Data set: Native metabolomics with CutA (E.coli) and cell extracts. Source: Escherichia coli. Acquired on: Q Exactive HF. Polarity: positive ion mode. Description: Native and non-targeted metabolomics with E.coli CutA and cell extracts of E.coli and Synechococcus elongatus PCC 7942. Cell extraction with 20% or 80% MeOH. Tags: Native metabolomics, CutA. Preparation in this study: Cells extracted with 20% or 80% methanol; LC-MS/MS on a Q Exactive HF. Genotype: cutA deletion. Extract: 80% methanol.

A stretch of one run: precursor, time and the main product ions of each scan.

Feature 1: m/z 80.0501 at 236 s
strong (>30%): 53.0029 80.0501
medium (5-30%): 53.9981

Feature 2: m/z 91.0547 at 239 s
strong (>30%): 65.0392 88.0046 91.0544
medium (5-30%): 57.9355 59.9308 72.9375 89.0021
weak (<5%): 58.9334 84.9467

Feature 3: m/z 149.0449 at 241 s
strong (>30%): 73.0474 91.0579 93.0372 149.0447
medium (5-30%): 65.0392 75.0268 121.0290
weak (<5%): 63.0411

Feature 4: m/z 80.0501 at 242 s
strong (>30%): 53.0029 80.0500
medium (5-30%): 53.9982
weak (<5%): 57.4795 66.2434 70.6723

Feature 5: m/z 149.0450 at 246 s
strong (>30%): 91.0579 93.0373 121.0286 149.0447
medium (5-30%): 65.0392 73.0474 75.0268 106.8991 121.0379

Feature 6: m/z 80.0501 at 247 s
strong (>30%): 53.0029 80.0500
medium (5-30%): 53.9981
weak (<5%): 71.6667

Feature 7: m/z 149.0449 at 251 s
strong (>30%): 73.0474 91.0578 93.0375 121.0286 149.0451
medium (5-30%): 75.0267 80.0914 118.1405 121.0388 133.0142 133.9733

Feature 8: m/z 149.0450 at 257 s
strong (>30%): 73.0474 91.0579 93.0374 121.0286 149.0443
medium (5-30%): 65.0392 75.0268 121.0388

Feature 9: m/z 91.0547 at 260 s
strong (>30%): 88.0048 89.0023 91.0544
medium (5-30%): 57.9355 59.9307 65.0394 72.9375 76.9957
weak (<5%): 64.9561 73.0471

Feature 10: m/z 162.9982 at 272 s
strong (>30%): 116.9664 139.9822 151.0179
medium (5-30%): 57.0704 80.9456 97.0080 98.9560 121.0643 125.0027 133.0076 135.0231 137.0388 145.0075
weak (<5%): 105.0707 123.0233 134.9639 139.1055

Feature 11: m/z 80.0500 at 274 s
strong (>30%): 53.0029 80.0500
medium (5-30%): 53.9982
weak (<5%): 76.9329

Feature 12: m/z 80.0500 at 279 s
strong (>30%): 53.0029 80.0500
medium (5-30%): 53.9981
weak (<5%): 59.3228

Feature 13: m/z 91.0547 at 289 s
strong (>30%): 88.0047 89.0024 91.0543
medium (5-30%): 57.9355 59.9309 65.0391 72.9377 73.0475
weak (<5%): 54.0612

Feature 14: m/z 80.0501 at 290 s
strong (>30%): 53.0029 80.0500
medium (5-30%): 53.9982
weak (<5%): 75.0063

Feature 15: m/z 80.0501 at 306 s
strong (>30%): 53.0029 80.0500
medium (5-30%): 53.9981
weak (<5%): 68.1158

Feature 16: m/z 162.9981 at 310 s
strong (>30%): 80.9457 116.9665 139.9822
medium (5-30%): 97.0079 121.0649 133.0078 135.0235 137.0391 145.0075 151.0185
weak (<5%): 63.0533 98.9561 125.0030 144.0192

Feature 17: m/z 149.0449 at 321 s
strong (>30%): 73.0473 91.0578 93.0373 121.0287 149.0443
medium (5-30%): 65.0391 69.9286 75.0266

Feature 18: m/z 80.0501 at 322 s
strong (>30%): 53.0029 80.0500
medium (5-30%): 53.9981
weak (<5%): 66.7101

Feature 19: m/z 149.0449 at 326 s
strong (>30%): 73.0474 75.0268 91.0580 93.0375 121.0286 149.0446
medium (5-30%): 65.0393 114.0224 121.0383 140.0953

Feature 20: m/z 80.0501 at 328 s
strong (>30%): 53.0029 80.0501
medium (5-30%): 53.9981

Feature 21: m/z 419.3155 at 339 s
strong (>30%): 57.0706 71.0861 85.1017 149.0233

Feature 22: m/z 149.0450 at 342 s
strong (>30%): 73.0474 91.0579 93.0372 121.0288 149.0446
medium (5-30%): 75.0267 121.0383 138.9876

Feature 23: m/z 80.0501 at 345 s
strong (>30%): 53.0029 80.0500
medium (5-30%): 53.9981
weak (<5%): 52.0189

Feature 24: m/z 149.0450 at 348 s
strong (>30%): 73.0475 91.0579 93.0372 121.0287 149.0448
medium (5-30%): 65.0392 75.0266 121.0383

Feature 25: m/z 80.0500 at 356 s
strong (>30%): 53.0029 80.0500
medium (5-30%): 53.9983 76.9333

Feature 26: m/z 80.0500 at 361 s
strong (>30%): 53.0029 80.0501
medium (5-30%): 53.9981
weak (<5%): 52.0179 70.0793

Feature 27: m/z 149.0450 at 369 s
strong (>30%): 73.0474 91.0579 93.0376 121.0290 149.0445
medium (5-30%): 65.0391 75.0267 121.0376

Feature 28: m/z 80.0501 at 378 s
strong (>30%): 53.0029 80.0500
medium (5-30%): 53.9980
weak (<5%): 76.5199

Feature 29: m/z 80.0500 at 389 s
strong (>30%): 53.0029 80.0500
medium (5-30%): 53.9983
weak (<5%): 57.2082 58.2098

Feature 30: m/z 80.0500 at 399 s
strong (>30%): 53.0029 80.0500
medium (5-30%): 53.9981

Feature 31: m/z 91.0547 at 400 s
strong (>30%): 88.0048 89.0026 91.0545
medium (5-30%): 57.9354 59.9308 65.0392
weak (<5%): 55.0423 84.9459

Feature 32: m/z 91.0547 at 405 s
strong (>30%): 88.0047 89.0024 91.0545
medium (5-30%): 57.9355 59.9310 65.0393 74.9384 76.9960
weak (<5%): 65.0426

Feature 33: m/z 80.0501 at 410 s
strong (>30%): 53.0029 80.0500
medium (5-30%): 53.9981
weak (<5%): 52.0190

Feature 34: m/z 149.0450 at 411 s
strong (>30%): 73.0474 91.0578 93.0374 121.0285 149.0449
medium (5-30%): 65.0395 75.0266 93.0706 121.0387

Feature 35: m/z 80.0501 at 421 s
strong (>30%): 53.0029 80.0500
medium (5-30%): 53.9982
weak (<5%): 76.9337

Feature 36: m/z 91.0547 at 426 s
strong (>30%): 88.0047 89.0023 91.0545
medium (5-30%): 57.9355 59.9310 65.0392
weak (<5%): 84.9455

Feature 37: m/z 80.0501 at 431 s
strong (>30%): 53.0029 80.0501
medium (5-30%): 53.9982
weak (<5%): 64.8495 66.1172

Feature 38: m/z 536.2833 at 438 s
strong (>30%): 310.1628 536.2828
medium (5-30%): 99.0860 249.1088 249.2975 267.9716 510.4419

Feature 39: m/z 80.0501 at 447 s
strong (>30%): 53.0029 80.0500
medium (5-30%): 53.9982
weak (<5%): 67.9165

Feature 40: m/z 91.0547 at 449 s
strong (>30%): 88.0046 89.0025 91.0546
medium (5-30%): 57.9355 59.9309 65.0392
weak (<5%): 67.9774

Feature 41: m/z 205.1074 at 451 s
strong (>30%): 171.0140
medium (5-30%): 153.0032 155.0192 197.0661
weak (<5%): 137.0081 179.0539

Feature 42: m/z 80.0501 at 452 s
strong (>30%): 53.0029 80.0500
medium (5-30%): 53.9981
weak (<5%): 76.0336

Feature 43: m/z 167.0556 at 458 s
strong (>30%): 52.9155 93.0695 121.1004 167.0555

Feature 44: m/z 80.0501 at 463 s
strong (>30%): 53.0029 80.0500
medium (5-30%): 53.9982
weak (<5%): 50.1221 53.1274

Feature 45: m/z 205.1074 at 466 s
strong (>30%): 171.0140
medium (5-30%): 153.0033 155.0191 197.0665

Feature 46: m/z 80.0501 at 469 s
strong (>30%): 53.0029 80.0501
medium (5-30%): 53.9982
weak (<5%): 52.2556

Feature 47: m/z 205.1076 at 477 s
strong (>30%): 171.0139
medium (5-30%): 153.0036 155.0189 197.0660

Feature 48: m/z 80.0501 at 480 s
strong (>30%): 53.0029 80.0501
medium (5-30%): 53.9983
weak (<5%): 53.0394 70.9173

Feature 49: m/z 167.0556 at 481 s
strong (>30%): 167.1543
medium (5-30%): 167.0555 167.0847 167.1042 167.1183

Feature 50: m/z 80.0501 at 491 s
strong (>30%): 53.0029 80.0500
medium (5-30%): 53.9981
weak (<5%): 52.0193

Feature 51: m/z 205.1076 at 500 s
strong (>30%): 171.0140
medium (5-30%): 153.0036 155.0190 197.0658
weak (<5%): 120.1327 137.0090 149.0234 156.9981 179.0553 181.0716 194.0307

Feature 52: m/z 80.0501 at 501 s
strong (>30%): 53.0029 80.0500
medium (5-30%): 53.9981
weak (<5%): 57.9989

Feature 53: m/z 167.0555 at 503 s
strong (>30%): 79.0550 107.0858 114.9332 167.0553

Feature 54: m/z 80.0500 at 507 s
strong (>30%): 53.0029 80.0500
medium (5-30%): 53.9981
weak (<5%): 52.2330 58.3703 59.5304 59.7279 68.7750

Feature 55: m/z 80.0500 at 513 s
strong (>30%): 53.0029 80.0501
medium (5-30%): 53.9981
weak (<5%): 52.0190

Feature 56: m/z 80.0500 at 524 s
strong (>30%): 53.0029 80.0500
medium (5-30%): 53.9982
weak (<5%): 51.3250 65.2465 70.1893 72.6337

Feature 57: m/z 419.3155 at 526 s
strong (>30%): 57.0706 71.0861 85.1017 149.0234

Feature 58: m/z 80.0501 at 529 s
strong (>30%): 53.0029 80.0500
medium (5-30%): 53.9982
weak (<5%): 77.8733

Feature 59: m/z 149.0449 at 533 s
strong (>30%): 73.0476 91.0578 93.0368 121.0286 149.0449
medium (5-30%): 65.0396 75.0267 111.0442 121.0388

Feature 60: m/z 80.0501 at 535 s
strong (>30%): 53.0029 80.0500
medium (5-30%): 53.9981
weak (<5%): 54.0271
